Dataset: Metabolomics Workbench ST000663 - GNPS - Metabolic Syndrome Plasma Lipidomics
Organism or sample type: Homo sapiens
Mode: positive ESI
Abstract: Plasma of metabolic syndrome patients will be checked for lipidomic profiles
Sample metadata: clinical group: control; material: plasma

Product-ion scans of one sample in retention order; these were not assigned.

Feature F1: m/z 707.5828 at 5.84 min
mz,intensity
124.9990,1
184.0733,27
185.0764,12
186.0768,11
187.0807,4
188.0822,1
689.5841,1
703.5745,1
704.5764,1
707.5786,100

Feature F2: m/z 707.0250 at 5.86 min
mz,intensity
86.0976,2
124.9994,3
184.0732,100
185.0760,33
186.0775,26
187.0802,4
688.5739,3
704.3099,1

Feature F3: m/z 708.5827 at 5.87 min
mz,intensity
125.0011,3
184.0735,100
185.0762,41
186.0773,18
187.0843,4
706.2629,5

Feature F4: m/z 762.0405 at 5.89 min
mz,intensity
124.9998,1
184.0726,35
444.2021,1
502.3259,5
502.5013,2
599.4926,2
682.4301,2
685.5641,2
701.3096,1
703.5710,100
756.5413,1
759.5567,1
762.0430,44

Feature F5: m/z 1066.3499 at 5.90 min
mz,intensity
184.0715,16
542.4906,2
666.4781,6
666.4886,7
666.5004,2
703.5715,100
704.5795,27
704.6039,12
715.0449,1
725.5532,68
726.5491,43
756.5316,1
782.5762,7
806.5825,1
1066.3424,100

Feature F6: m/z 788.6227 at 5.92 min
mz,intensity
184.0731,23
265.2539,1
339.2910,1
352.2836,1
502.3286,1
577.5122,1
599.5004,2
603.5327,53
605.5110,1
647.5005,24
728.5146,1
729.4951,1
730.5281,1
770.6161,1
776.5736,4
777.5648,1
777.5905,2
782.5717,6
783.5704,2
786.0824,1
788.6196,100

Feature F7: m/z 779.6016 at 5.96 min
mz,intensity
124.9997,1
184.0733,32
185.0782,2
186.0784,1
574.4803,1
595.4592,1
596.4734,5
720.4601,4
745.5344,1
751.5646,1
756.5490,6
757.5519,9
758.5563,8
759.5584,2
761.5790,1
776.5698,1
777.0612,1
777.1161,1
779.5976,100

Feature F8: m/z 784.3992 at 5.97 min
mz,intensity
86.0978,2
125.0003,4
184.0734,100
185.0766,19
186.0781,4
744.5520,15
756.5515,1
768.5480,11
781.0518,1
782.0593,2
782.5663,13

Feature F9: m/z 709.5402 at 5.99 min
mz,intensity
88.1166,2
184.0749,24
185.0772,9
186.0803,8
650.5002,2
709.5442,100

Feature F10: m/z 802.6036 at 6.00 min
mz,intensity
184.0744,44
185.0757,3
219.1744,54
220.1787,24
478.3293,6
502.3341,7
503.3290,5
528.3395,2
597.4786,7
599.5019,5
619.4657,25
662.4366,3
700.2354,2
743.4571,22
744.5502,100
762.4565,2
781.5709,5
782.5418,4
785.5102,3
785.5380,14
794.5182,3
799.9836,4
799.9956,2

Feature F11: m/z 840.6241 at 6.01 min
mz,intensity
184.0731,12
627.5240,1
780.0644,1
782.5663,100

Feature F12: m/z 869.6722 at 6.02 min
mz,intensity
184.0736,12
591.5264,2
591.5546,1
592.5363,6
768.5630,2
782.5690,100
852.5502,2
869.6595,4

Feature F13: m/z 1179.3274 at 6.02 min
mz,intensity
184.0752,1
369.3517,29
370.3537,34
371.3586,8
386.3808,3
404.3873,31
405.3908,21
405.4272,1
406.3935,7
406.4189,1
502.3255,1
504.3266,1
603.5327,3
732.5458,4
733.5592,5
776.5523,2
782.5717,2
790.7338,4
791.7180,3
791.7452,13
792.6999,1
792.7393,10
792.7642,3
804.5427,1
1175.5078,1
1179.3177,100

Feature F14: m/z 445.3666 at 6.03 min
mz,intensity
71.0903,12
135.0829,21
139.0721,17
139.1182,17
151.0771,22
161.0972,14
175.1174,19
188.1221,5
189.1223,15
189.1320,10
191.1062,25
207.0291,10
219.2138,16
262.2451,6
277.1784,24
289.2841,25
319.2589,19
341.0260,13
385.3411,50
399.3653,46
403.3539,36
417.3722,100
427.3620,45
428.3701,8

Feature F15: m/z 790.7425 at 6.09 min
mz,intensity
184.0734,15
369.3505,100
386.3768,2
404.3871,27
649.5157,3
732.5468,59
756.5388,2
756.5588,2
790.7380,2

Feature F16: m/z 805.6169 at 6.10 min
mz,intensity
125.0010,1
184.0729,40
526.3264,1
600.5049,1
621.4692,1
622.4820,1
622.4996,1
746.4827,4
769.4809,1
782.5686,4
784.5801,1
785.5666,1
787.6091,2
803.0330,1
805.6188,100

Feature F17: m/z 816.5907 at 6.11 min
mz,intensity
184.0730,35
185.0756,3
186.0781,1
758.5673,2
806.5627,68
807.5688,100
808.5735,91
809.5771,38
816.5845,36

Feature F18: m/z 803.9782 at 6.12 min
mz,intensity
125.0000,1
184.0726,61
185.0745,6
413.2678,9
782.5650,100
783.5660,92
784.5704,4
785.6450,2
786.5970,1

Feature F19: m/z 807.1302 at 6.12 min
mz,intensity
86.0979,3
125.0002,6
166.0623,1
184.0730,100
496.3363,2
803.9692,6

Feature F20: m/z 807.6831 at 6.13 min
mz,intensity
86.0980,3
125.0002,8
184.0735,100
185.0760,39
496.3376,2
497.3408,3
804.9785,16

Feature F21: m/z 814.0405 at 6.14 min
mz,intensity
184.0738,17
313.2782,1
343.1951,1
478.3281,14
521.3057,1
526.3244,9
527.3249,3
527.3502,1
550.2982,1
550.3259,7
551.3277,2
557.2958,1
599.4913,4
623.4978,3
624.5010,1
624.5272,2
625.4952,1
628.5150,3
629.5096,3
630.5042,5
685.4174,4
685.9201,5
688.2792,1
754.4974,3
754.5400,3
761.4428,1
782.5828,2
783.5646,3
784.5499,1
802.6037,3
803.5931,4
806.5638,8
807.5700,4
808.6043,1
809.5715,4
814.0438,100

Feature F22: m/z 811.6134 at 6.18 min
mz,intensity
125.0017,3
184.0731,100
185.0762,31
186.0781,21
187.0824,4
478.3152,3
496.3289,4
782.5659,59
806.5660,20
808.9810,6

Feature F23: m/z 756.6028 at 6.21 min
mz,intensity
86.0965,2
125.0014,4
184.0722,100
185.0739,7
754.0947,5
756.6097,58

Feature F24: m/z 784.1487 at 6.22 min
mz,intensity
86.0977,3
124.9998,5
184.0730,100
185.0759,21
781.0527,4

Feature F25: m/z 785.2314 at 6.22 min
mz,intensity
86.0973,2
124.9988,4
184.0728,100
185.0758,28
186.0765,11
782.0532,2

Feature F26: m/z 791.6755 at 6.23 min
mz,intensity
184.0727,23
185.0759,1
758.5649,3
759.5664,2
782.5650,100
783.5677,69

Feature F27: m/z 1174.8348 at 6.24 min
mz,intensity
184.0720,16
185.0724,1
758.5634,100
759.5706,46
760.5604,4
780.5431,2
782.5628,65
783.5685,57
784.5692,19
785.5504,1
785.5780,4
806.5747,1
807.5718,1
808.5735,40
809.5794,21
832.5786,28
833.5601,4
833.5897,8

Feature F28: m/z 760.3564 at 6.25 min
mz,intensity
86.0978,2
125.0001,5
184.0735,100
185.0761,21
186.0774,3
757.1296,2
758.1285,1

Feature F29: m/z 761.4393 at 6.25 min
mz,intensity
86.0977,2
124.9998,4
184.0733,100
185.0761,34
186.0772,20
187.0807,2
759.1313,2

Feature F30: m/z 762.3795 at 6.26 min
mz,intensity
86.0968,3
124.9996,4
184.0727,100
185.0773,37
186.0783,35
187.0810,4
758.5687,3
759.5708,5
